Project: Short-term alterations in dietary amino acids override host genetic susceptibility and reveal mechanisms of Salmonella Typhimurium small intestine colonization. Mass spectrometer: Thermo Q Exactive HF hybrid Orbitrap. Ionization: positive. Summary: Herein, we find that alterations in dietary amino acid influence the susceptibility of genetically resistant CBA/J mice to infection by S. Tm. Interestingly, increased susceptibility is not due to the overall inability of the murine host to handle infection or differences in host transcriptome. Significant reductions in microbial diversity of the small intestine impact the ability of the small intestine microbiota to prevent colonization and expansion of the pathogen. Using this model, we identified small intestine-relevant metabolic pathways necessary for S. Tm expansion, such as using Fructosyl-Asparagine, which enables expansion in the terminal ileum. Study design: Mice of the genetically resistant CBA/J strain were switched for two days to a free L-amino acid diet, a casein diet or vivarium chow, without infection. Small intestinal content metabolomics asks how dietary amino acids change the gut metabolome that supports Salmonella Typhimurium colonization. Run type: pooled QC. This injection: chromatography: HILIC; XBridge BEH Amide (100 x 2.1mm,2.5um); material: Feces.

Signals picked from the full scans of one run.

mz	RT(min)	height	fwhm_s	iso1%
1008.361	10.81	4.2e5	8	42
171.065	10.81	3.9e5	8	-
741.303	10.81	3.4e5	10	90
261.192	10.81	2.9e5	17	-
76.249	10.81	2.9e5	7	-
312.111	10.81	2.8e5	10	-
596.277	10.84	2.2e6	11	26
480.182	10.84	1.0e6	11	26
479.272	10.84	6.9e5	7	43
204.087	10.84	3.4e5	7	-
494.264	10.84	2.8e5	7	77
142.590	10.86	4.4e5	5	-
110.071	10.86	3.1e5	12	-
366.187	10.88	1.0e6	12	13
118.086	10.88	8.5e5	105	-
493.293	10.88	4.5e5	7	66
427.229	10.88	4.1e5	9	15
480.280	10.88	3.9e5	7	30
186.634	10.88	3.6e5	9	-
347.229	10.88	3.0e5	11	-
372.261	10.90	2.4e6	8	17
437.224	10.90	1.8e6	10	19
391.730	10.90	1.5e6	8	39
355.209	10.90	1.5e6	8	17
423.209	10.90	1.3e6	21	17
486.285	10.90	1.1e6	7	51
129.139	10.90	1.0e6	27	10
147.169	10.90	7.7e5	27	-
112.112	10.90	4.3e5	27	-
828.421	10.90	4.0e5	5	47
370.074	10.90	3.0e5	7	-
424.193	10.90	3.0e5	12	-
776.822	10.93	1.2e6	7	75
429.282	10.93	5.9e5	8	22
443.298	10.93	5.6e5	10	21
125.986	10.95	6.8e5	26	-
245.161	10.95	5.8e5	7	22
204.171	10.95	5.2e5	13	-
473.308	10.97	6.9e5	10	22
489.315	10.97	5.4e5	7	19
237.158	10.97	4.0e5	7	26
166.114	11.00	1.3e6	7	14
331.220	11.00	6.2e5	7	14
567.780	11.02	9.6e5	7	23
481.214	11.02	4.3e5	23	21
396.198	11.02	3.7e5	14	17
450.208	11.04	1.2e6	7	19
385.220	11.04	9.8e5	7	15
404.262	11.04	3.7e5	7	-
346.245	11.07	9.1e5	9	15
524.256	11.07	5.4e5	20	23
470.234	11.07	3.4e5	24	-
412.230	11.09	5.7e5	9	13
452.224	11.09	5.7e5	10	-
152.111	11.09	4.9e5	9	19
167.013	11.09	4.7e5	16	-
116.071	11.09	3.1e5	9	-
310.192	11.12	1.5e6	7	32
727.288	11.12	1.1e6	7	68
413.213	11.12	8.4e5	13	19
493.201	11.12	5.4e5	11	20
303.185	11.12	5.2e5	7	29
341.193	11.12	5.1e5	6	11
417.282	11.12	3.3e5	9	22
619.377	11.12	3.3e5	6	31
605.362	11.12	2.9e5	7	29
84.960	11.14	1.8e6	4	-
522.203	11.14	4.4e5	7	-
527.158	11.14	3.4e5	6	-
143.997	11.16	2.0e6	4	5
70.013	11.19	2.9e5	9	-
185.023	11.21	1.4e6	10	5
344.875	11.21	1.3e6	7	5
385.902	11.21	1.2e6	7	5
129.981	11.21	1.2e6	10	-
296.971	11.21	8.1e5	7	8
90.526	11.21	7.5e5	10	-
474.833	11.21	7.2e5	9	10
81.521	11.21	6.8e5	7	-
273.955	11.21	6.5e5	7	7
171.008	11.21	6.0e5	10	-
129.979	11.21	5.5e5	10	-
232.928	11.21	5.1e5	9	-
596.171	11.21	4.5e5	6	54
97.992	11.21	4.5e5	10	-
582.828	11.21	4.0e5	10	74
88.953	11.21	3.7e5	10	-
515.145	11.21	3.1e5	7	36
628.267	11.21	3.0e5	10	34
1008.361	11.21	3.0e5	7	58
259.937	11.21	2.8e5	7	-
827.346	11.24	4.7e5	7	69
255.086	11.24	3.1e5	13	20
243.655	11.26	6.8e5	9	24
486.303	11.31	3.5e5	10	25
509.165	11.33	6.3e5	16	19
390.234	11.33	3.1e5	9	18
332.229	11.36	4.8e5	9	17
493.200	11.38	2.0e6	7	21
777.812	11.41	3.9e5	8	74
433.266	11.41	2.9e5	9	50
426.259	11.43	5.2e5	8	38
74.096	11.46	2.6e6	21	-
447.256	11.49	5.1e5	11	21
419.262	11.54	8.8e5	8	20
741.801	11.54	5.9e5	8	77
947.881	11.54	3.1e5	8	86
577.617	11.56	6.0e5	9	91
443.728	11.56	4.8e5	6	42
912.362	11.59	4.5e5	8	77
426.203	11.62	3.0e5	6	46
146.165	11.67	1.4e6	17	-
666.245	11.67	7.1e5	8	26
74.096	11.69	2.7e6	17	-
337.172	11.69	1.9e6	55	13
318.130	11.69	1.5e6	52	-
309.166	11.69	1.4e6	41	13
175.119	11.69	3.4e5	153	7
585.261	11.69	3.1e5	15	22
308.218	11.72	1.3e6	19	16
446.225	11.72	1.1e6	9	22
851.264	11.72	1.1e6	9	33
74.096	11.79	2.3e6	4	-
84.960	11.83	5.4e5	12	-
515.755	11.83	4.6e5	6	52
643.267	11.84	3.4e5	7	29
758.224	11.86	2.8e5	6	65
146.165	11.92	8.9e5	4	-
74.096	11.93	2.4e6	5	-
741.291	11.98	3.1e5	5	60
74.096	12.00	2.4e6	3	-
74.096	12.04	2.5e6	4	-
118.086	12.09	8.4e5	9	-
146.165	12.09	7.3e5	4	-
74.096	12.11	2.2e6	4	-
84.960	12.11	4.1e5	4	-
633.271	12.12	2.5e6	6	28
74.096	12.12	2.5e6	8	-
839.250	12.12	3.4e5	6	65
84.960	12.24	3.5e5	3	-
84.960	12.29	3.5e5	27	-
118.086	12.33	8.7e5	8	-
918.330	12.37	7.9e5	7	74
920.277	12.39	3.0e5	8	66
681.294	12.40	3.1e5	6	31
118.086	12.43	8.4e5	9	-
74.096	12.44	2.4e6	3	-
74.096	12.59	2.4e6	16	-
328.139	12.59	3.3e5	9	-
342.140	12.59	3.0e5	6	12
118.086	12.62	8.9e5	11	-
74.096	12.76	2.3e6	6	-
162.076	12.78	5.7e5	10	-
342.140	12.80	3.0e5	6	11
118.086	12.83	9.0e5	10	-
118.086	12.88	8.7e5	3	-
74.096	12.92	2.3e6	7	-
118.086	12.92	9.1e5	8	-
116.071	12.99	3.8e5	150	-
74.096	13.07	2.3e6	6	-
118.086	13.13	8.9e5	8	-
328.139	13.15	3.0e5	57	22
74.096	13.20	2.2e6	3	-
118.086	13.22	9.2e5	4	-
118.086	13.24	8.9e5	5	-
74.096	13.33	2.3e6	6	-
118.086	13.33	8.9e5	3	-
278.123	13.45	3.9e5	80	13
74.096	13.48	2.2e6	5	-
118.086	13.48	8.9e5	3	-
118.086	13.61	9.3e5	9	-
74.096	13.67	2.2e6	3	-
116.071	13.68	3.3e5	250	-
118.086	13.77	9.3e5	13	-
74.096	13.85	2.2e6	4	5
74.096	13.93	2.2e6	8	-
118.086	13.94	9.7e5	7	-
74.096	14.01	2.3e6	4	5
134.081	14.01	3.5e5	224	-
162.076	14.02	6.2e5	203	-
74.096	14.04	2.1e6	4	-
1012.880	14.04	3.9e5	5	85
118.086	14.08	9.5e5	2	-
74.096	14.09	2.1e6	2	-
74.096	14.13	2.2e6	5	-
125.986	14.20	4.2e5	2	-
74.096	14.21	2.2e6	3	-
74.096	14.23	2.1e6	1	-
125.986	14.24	4.3e5	1	-
125.986	14.26	4.2e5	7	-
74.096	14.26	2.2e6	6	-
74.096	14.36	2.2e6	3	-
118.086	14.40	9.5e5	5	-
74.096	14.40	2.3e6	5	-
118.086	14.53	9.3e5	15	-
74.096	14.56	2.2e6	1	-
74.096	14.60	2.2e6	4	-
74.096	14.69	2.2e6	6	-
74.096	14.72	2.3e6	2	-
118.086	14.72	9.3e5	7	-
125.986	14.73	3.9e5	15	-
74.096	14.83	2.3e6	7	5
118.086	14.89	9.0e5	3	-
118.086	14.93	9.1e5	3	-
74.096	14.96	2.2e6	1	5
125.986	14.97	3.7e5	3	-
118.086	14.99	9.2e5	3	-
74.096	15.00	2.2e6	3	-
74.096	15.05	2.2e6	4	-
74.096	15.06	2.1e6	1	-
74.096	15.14	2.2e6	6	-
74.096	15.19	2.2e6	5	-
74.096	15.28	2.1e6	2	-
118.086	15.31	9.3e5	11	-
74.096	15.33	2.2e6	2	-
125.986	15.45	3.4e5	126	-
74.096	15.48	2.2e6	9	-
118.086	15.48	9.2e5	2	-
118.086	15.51	9.0e5	2	-
118.086	15.55	8.9e5	3	-
74.096	15.58	2.2e6	5	-
74.096	15.63	2.1e6	2	-
74.096	15.68	2.0e6	1	-
134.081	15.71	2.9e5	48	-
118.086	15.72	9.2e5	8	-
74.096	15.72	2.2e6	6	-
74.096	15.80	2.2e6	1	-
118.086	15.82	9.1e5	1	-
74.096	15.82	2.3e6	2	5
118.086	15.87	8.9e5	2	-
74.096	15.89	2.0e6	1	-
74.096	15.91	2.1e6	1	-
74.096	15.96	2.1e6	1	-
118.086	15.98	9.1e5	7	-
74.096	16.01	2.2e6	5	-
118.086	16.01	9.0e5	1	-
118.086	16.02	9.1e5	2	-
118.086	16.07	8.8e5	1	-
118.086	16.11	8.9e5	3	-
74.096	16.12	2.3e6	3	-
74.096	16.16	2.2e6	13	5
118.086	16.17	9.6e5	6	-
74.096	16.22	2.0e6	1	-
118.086	16.22	9.3e5	1	-
118.086	16.24	8.8e5	2	-
118.086	16.27	9.0e5	1	-
162.076	16.31	5.9e5	9	-
118.086	16.35	8.8e5	1	-
74.096	16.37	2.1e6	1	5
118.086	16.37	9.3e5	1	-
74.096	16.41	2.1e6	1	5
74.096	16.44	2.0e6	1	-
74.096	16.45	2.1e6	2	-
74.096	16.49	2.2e6	3	-
118.086	16.49	8.9e5	7	-
74.096	16.54	2.1e6	3	-
118.086	16.58	9.0e5	7	-
74.096	16.58	2.2e6	5	-
74.096	16.63	2.2e6	4	-
118.086	16.64	9.0e5	3	-
162.076	16.66	6.0e5	171	-
118.086	16.69	9.2e5	3	-
74.096	16.75	2.2e6	4	-
118.086	16.78	9.1e5	6	-
74.096	16.79	2.2e6	2	-
74.096	16.82	2.2e6	4	5
118.086	16.82	9.0e5	3	-
74.096	16.87	2.1e6	1	-
118.086	16.88	9.4e5	2	-
74.096	16.91	2.3e6	3	-
74.096	16.95	2.2e6	2	-
118.086	16.96	8.9e5	4	-
74.096	16.97	2.1e6	0	-
74.096	16.98	2.1e6	0	-
118.086	17.01	8.8e5	3	-
74.096	17.01	2.2e6	5	5
118.086	17.05	8.4e5	1	-
74.096	17.07	2.3e6	2	-
118.086	17.08	9.4e5	4	-
74.096	17.12	2.2e6	1	-
118.086	17.14	8.8e5	2	-
74.096	17.16	2.2e6	3	-
74.096	17.21	2.2e6	1	-
74.096	17.24	2.2e6	2	-
118.086	17.24	9.1e5	6	-
118.086	17.25	8.8e5	1	-
74.096	17.27	2.3e6	3	-
74.096	17.29	2.2e6	3	-
118.086	17.33	8.5e5	1	-
74.096	17.34	2.4e6	1	-
74.096	17.35	2.3e6	2	-
118.086	17.35	8.8e5	2	-
118.086	17.37	8.7e5	2	-
74.096	17.41	2.4e6	4	-
118.086	17.41	9.1e5	7	-
125.986	17.42	3.1e5	32	-
74.096	17.47	2.4e6	1	-
74.096	17.48	2.4e6	1	-
74.096	17.49	2.7e6	2	5
118.086	17.53	8.6e5	2	-
74.096	17.53	2.5e6	1	-
118.086	17.55	9.6e5	2	-
74.096	17.57	2.4e6	1	-
74.096	17.63	2.7e6	3	5
118.086	17.63	8.8e5	4	-
118.086	17.67	8.8e5	1	-
74.096	17.68	2.6e6	4	5
74.096	17.72	2.6e6	2	-
118.086	17.72	8.5e5	1	-
74.096	17.74	2.5e6	1	-
118.086	17.74	8.4e5	1	-
118.086	17.78	8.5e5	4	-
74.096	17.82	2.7e6	4	-
118.086	17.84	8.6e5	1	-
74.096	17.85	2.7e6	1	4
118.086	17.88	8.6e5	1	-
74.096	17.88	2.7e6	1	5
74.096	17.95	2.7e6	3	-
118.086	17.95	8.5e5	2	-
74.096	17.95	2.6e6	1	-
118.086	17.96	8.4e5	1	-
74.096	17.99	2.7e6	2	-
118.086	18.00	8.8e5	3	-
74.096	18.01	2.6e6	1	-
74.096	18.03	2.6e6	1	5
118.086	18.04	8.7e5	1	-
74.096	18.06	2.7e6	2	-
118.086	18.06	8.4e5	1	-
118.086	18.08	8.7e5	1	-
74.096	18.08	2.7e6	2	-
118.086	18.10	8.4e5	1	-
74.096	18.12	2.7e6	2	-
74.096	18.15	2.7e6	3	-
118.086	18.18	8.7e5	3	-
74.096	18.19	2.7e6	2	-
74.096	18.20	2.6e6	1	-
118.086	18.22	8.5e5	3	-
74.096	18.23	2.7e6	2	-
125.986	18.24	2.8e5	5	-
74.096	18.25	2.7e6	1	-
74.096	18.31	2.6e6	1	-
118.086	18.33	8.2e5	2	-
74.096	18.36	2.7e6	2	-
118.086	18.36	8.7e5	1	-
74.096	18.37	2.7e6	1	-
118.086	18.39	8.6e5	3	-
74.096	18.40	2.6e6	1	-
74.096	18.45	2.7e6	1	-
118.086	18.46	8.8e5	4	-
118.086	18.50	8.3e5	1	-
118.086	18.51	8.7e5	1	-
118.086	18.52	8.7e5	1	-
118.086	18.55	8.6e5	1	-
74.096	18.57	2.7e6	1	-
118.086	18.61	8.4e5	1	-
118.086	18.63	8.7e5	2	-
118.086	18.67	8.4e5	2	-
74.096	18.70	2.7e6	1	-
118.086	18.72	8.7e5	2	-
118.086	18.76	8.6e5	3	-
74.096	18.83	2.7e6	1	-
118.086	18.83	8.5e5	1	-
74.096	18.83	2.7e6	1	4
118.086	18.85	8.4e5	3	-
74.096	18.88	2.6e6	1	5
74.096	18.89	2.8e6	1	5
118.086	18.89	8.1e5	1	-
118.086	18.91	8.6e5	1	-
118.086	18.92	8.5e5	1	-
74.096	18.97	2.7e6	1	5
118.086	18.99	8.2e5	2	-
74.096	19.03	2.8e6	1	-
118.086	19.13	8.5e5	2	-
74.096	19.16	2.8e6	1	-
118.086	19.18	8.5e5	4	-
118.086	19.23	8.5e5	2	-
118.086	19.28	9.0e5	3	-
118.086	19.30	8.5e5	1	-
162.076	19.32	5.7e5	41	-
74.096	19.33	2.7e6	1	-
118.086	19.35	8.6e5	4	-
118.086	19.37	8.3e5	2	-
74.096	19.40	2.6e6	1	-
118.086	19.41	8.3e5	3	-
118.086	19.45	8.2e5	2	-
118.086	19.52	8.1e5	2	-
118.086	19.53	8.3e5	1	-
118.086	19.55	8.6e5	4	-
118.086	19.61	8.2e5	1	-
118.086	19.66	8.1e5	1	-
118.086	19.69	8.1e5	1	-
118.086	19.71	8.3e5	1	-
118.086	19.77	8.3e5	5	-
118.086	19.82	7.8e5	1	-
118.086	19.83	8.0e5	1	-
118.086	19.89	8.2e5	4	-
118.086	19.93	8.2e5	3	-
118.086	19.96	8.1e5	2	-
74.096	19.97	2.7e6	1	-
118.086	19.98	8.3e5	2	-
